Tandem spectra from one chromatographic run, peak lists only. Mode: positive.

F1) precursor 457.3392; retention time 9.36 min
85.039 2
95.114 2
105.073 3
115.072 2
158.092 1
187.038 4
187.136 2
188.032 2
189.040 2
193.170 2
202.158 2
216.176 2
258.107 1
259.134 2
267.705 2
270.214 3
282.274 2
289.157 5
297.169 2
320.784 3
382.401 3
415.241 1
440.437 2
453.015 2
454.342 2
454.441 2
454.482 2
455.355 3
455.470 1
457.342 100

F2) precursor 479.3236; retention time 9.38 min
80.971 3
98.984 100
116.995 8
142.947 2
184.110 3
257.271 3
267.170 13
268.173 5
322.254 3
431.355 4
432.362 4
435.356 14
436.360 8
476.427 83
476.482 3
477.430 41
479.323 26

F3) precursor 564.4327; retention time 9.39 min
83.083 4
85.101 8
101.070 4
117.091 6
119.093 4
124.089 4
127.073 4
130.094 4
183.055 4
191.178 4
202.117 6
226.748 4
227.172 4
253.288 6
270.289 4
281.301 14
282.280 67
283.285 19
284.292 6
299.309 20
309.327 10
310.310 87
311.314 20
327.335 26
450.373 4
461.445 4
516.457 4
552.597 4
561.323 21
561.400 4
561.527 7
562.327 13
562.361 11
562.487 7
562.538 13
564.431 100

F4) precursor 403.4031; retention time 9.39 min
123.098 5
135.092 5
189.092 3
199.147 3
207.136 3
245.125 3
304.280 2
320.330 3
360.356 2
383.403 4
385.195 3
401.217 4
401.285 4
401.404 3
403.405 100

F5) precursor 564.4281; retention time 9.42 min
81.031 5
89.057 5
98.985 8
129.055 4
130.064 10
155.080 5
193.984 5
267.137 5
281.308 11
282.280 100
283.280 18
299.309 17
301.176 5
309.324 12
310.313 86
311.308 11
312.322 6
327.334 17
342.777 5
355.171 4
445.176 4
479.320 7
493.344 4
515.318 5
526.517 4
544.526 8
546.558 5
548.487 4
560.517 5
561.258 4
561.327 29
561.478 9
562.332 15
562.468 7
562.528 12
564.429 92

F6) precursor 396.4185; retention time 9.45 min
86.095 8
87.039 5
156.146 8
172.165 9
184.076 7
244.051 4
251.096 6
351.279 7
394.210 9
396.421 100

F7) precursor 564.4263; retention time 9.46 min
87.046 6
96.088 5
127.067 7
155.176 6
161.133 5
169.203 5
242.287 6
267.181 7
279.288 6
282.283 61
283.281 20
294.269 7
299.149 6
299.304 7
308.271 5
309.323 9
310.311 78
311.313 17
312.771 6
327.332 9
332.781 6
395.213 5
469.320 7
495.410 5
515.322 11
521.506 5
553.434 8
561.322 26
561.478 13
562.333 19
562.530 19
564.429 100

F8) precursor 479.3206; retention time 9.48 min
80.975 3
97.104 3
98.984 88
116.993 3
133.086 3
155.000 2
155.143 2
161.059 3
221.145 3
228.242 2
256.261 3
262.828 2
267.172 18
311.135 6
322.253 5
337.270 3
349.268 6
350.277 3
420.423 2
426.662 3
430.072 3
435.358 17
436.358 6
459.277 2
464.424 2
475.523 2
476.424 100
477.429 66
477.512 4
479.324 74

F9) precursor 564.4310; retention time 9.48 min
86.105 6
126.066 16
127.066 6
139.057 6
149.138 6
203.127 6
262.253 9
281.220 6
281.287 14
282.281 57
299.307 7
309.323 14
310.309 86
311.310 12
313.338 7
326.312 9
327.339 10
370.350 6
435.356 12
436.372 9
438.365 6
515.342 6
544.530 8
545.509 8
551.058 7
561.052 8
561.324 32
561.399 8
561.491 13
561.511 17
562.321 18
562.463 7
562.538 15
562.617 6
564.432 100

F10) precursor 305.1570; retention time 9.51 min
119.090 3
177.094 4
212.232 5
247.121 4
259.111 4
303.137 3
305.158 100

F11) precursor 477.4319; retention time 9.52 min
89.056 4
98.984 100
111.115 3
116.993 6
133.084 3
135.119 4
174.127 3
176.946 4
200.141 5
228.233 3
240.270 6
243.136 3
256.264 13
267.167 15
268.217 3
269.171 3
311.139 7
322.255 8
348.266 4
349.280 3
359.260 4
423.271 3
429.074 3
434.351 3
435.359 24
436.371 5
449.826 4
461.806 3
473.090 3
474.320 5
474.349 4
474.414 11
475.250 3
475.403 6
475.491 4
477.430 70

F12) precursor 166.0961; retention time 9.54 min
81.052 3
83.060 2
124.087 51
124.110 3
125.078 8
148.091 13
166.096 100

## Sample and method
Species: Homo sapiens
MS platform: maXis
Study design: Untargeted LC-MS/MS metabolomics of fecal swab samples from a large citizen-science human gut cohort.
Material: feces
Extract: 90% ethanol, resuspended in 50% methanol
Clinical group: unhealthy (not otherwise specified)
Dataset: AmericanGut3K dataset
